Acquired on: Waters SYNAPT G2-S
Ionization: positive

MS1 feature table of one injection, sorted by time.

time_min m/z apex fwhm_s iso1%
16.63 170.128 3.7e2 27 -
16.65 145.027 4.0e2 12 -
16.65 705.129 2.6e2 43 -
16.65 570.592 1.7e2 8 -
16.65 550.618 1.7e2 7 -
16.65 242.282 1.5e2 11 -
16.66 801.244 3.3e2 21 -
16.66 262.975 2.2e2 9 -
16.66 753.237 1.4e2 11 -
16.69 388.392 3.0e2 22 -
16.69 799.255 3.0e2 9 -
16.69 146.165 1.9e2 35 -
16.69 516.533 1.5e2 24 -
16.71 800.244 3.5e2 28 -
16.71 693.184 2.9e2 15 -
16.71 141.051 2.7e2 17 -
16.71 834.247 2.1e2 13 -
16.71 247.004 1.8e2 15 -
16.71 551.623 1.8e2 7 -
16.73 367.024 3.2e2 8 -
16.73 551.632 3.0e2 33 -
16.73 225.029 1.4e2 9 -
16.74 752.234 3.5e2 38 -
16.76 570.599 2.2e2 15 -
16.76 481.979 1.7e2 7 -
16.76 503.333 1.6e2 15 -
16.76 280.980 1.5e2 15 -
16.78 612.181 3.7e2 29 43
16.78 758.229 3.6e2 8 -
16.78 836.233 1.6e2 7 -
16.78 376.215 1.6e2 28 -
16.78 344.981 1.5e2 12 -
16.80 268.297 4.0e2 8 -
16.80 308.008 2.2e2 10 -
16.80 285.014 2.1e2 6 -
16.80 413.264 1.7e2 12 -
16.80 129.138 1.7e2 22 -
16.81 325.015 1.5e2 9 -
16.83 217.104 2.3e2 9 -
16.83 384.993 2.1e2 14 -
16.85 780.154 2.0e2 6 -
16.86 126.029 2.9e2 4 -
16.86 165.113 2.1e2 22 -
16.86 280.097 2.0e2 9 -
16.88 799.248 3.4e2 9 -
16.88 711.214 2.6e2 10 -
16.88 300.991 1.8e2 16 -
16.90 280.947 2.0e2 11 -
16.90 833.225 1.9e2 8 -
16.92 439.175 2.1e2 15 -
16.92 389.015 2.1e2 16 -
16.92 707.132 1.9e2 6 -
16.92 800.239 1.8e2 15 -
16.93 240.003 3.0e2 17 -
16.93 170.130 2.6e2 10 -
16.93 200.971 2.5e2 7 -
16.93 710.194 2.3e2 10 -
16.93 342.982 2.0e2 9 -
16.93 182.014 1.6e2 26 -
16.93 385.998 1.6e2 15 -
16.96 710.214 3.3e2 8 -
16.96 123.040 3.2e2 18 -
16.96 229.002 2.2e2 9 -
16.96 376.929 2.2e2 17 -
16.96 537.163 2.0e2 57 -
16.98 752.228 4.8e2 16 38
16.98 834.236 4.6e2 38 -
16.98 611.180 4.2e2 7 -
16.98 126.999 3.0e2 36 -
16.98 287.033 2.3e2 12 -
17.00 214.958 1.8e2 8 -
17.00 100.971 1.7e2 8 -
17.01 550.623 3.7e2 14 -
17.01 279.952 2.5e2 19 -
17.01 280.952 2.0e2 14 -
17.01 421.964 2.0e2 16 -
17.01 245.023 1.8e2 9 -
17.01 376.355 1.7e2 14 -
17.03 136.940 3.6e2 5 -
17.03 761.216 3.1e2 80 -
17.03 378.950 2.7e2 6 -
17.03 482.974 2.4e2 13 -
17.03 467.999 1.9e2 35 -
17.03 782.148 1.8e2 9 -
17.03 328.011 1.4e2 10 -
17.05 326.377 3.4e2 31 -
17.05 468.023 1.5e2 12 -
17.06 612.175 3.7e2 17 -
17.06 386.992 2.7e2 7 -
17.06 102.021 1.6e2 8 -
17.08 356.962 3.6e2 6 -
17.08 832.227 2.4e2 11 -
17.08 422.935 2.3e2 18 -
17.08 298.978 2.2e2 16 -
17.08 422.984 1.8e2 9 -
17.08 265.000 1.7e2 10 -
17.10 422.978 3.3e2 12 -
17.10 303.017 2.5e2 25 -
17.10 625.313 2.0e2 9 -
17.10 761.204 2.0e2 9 -
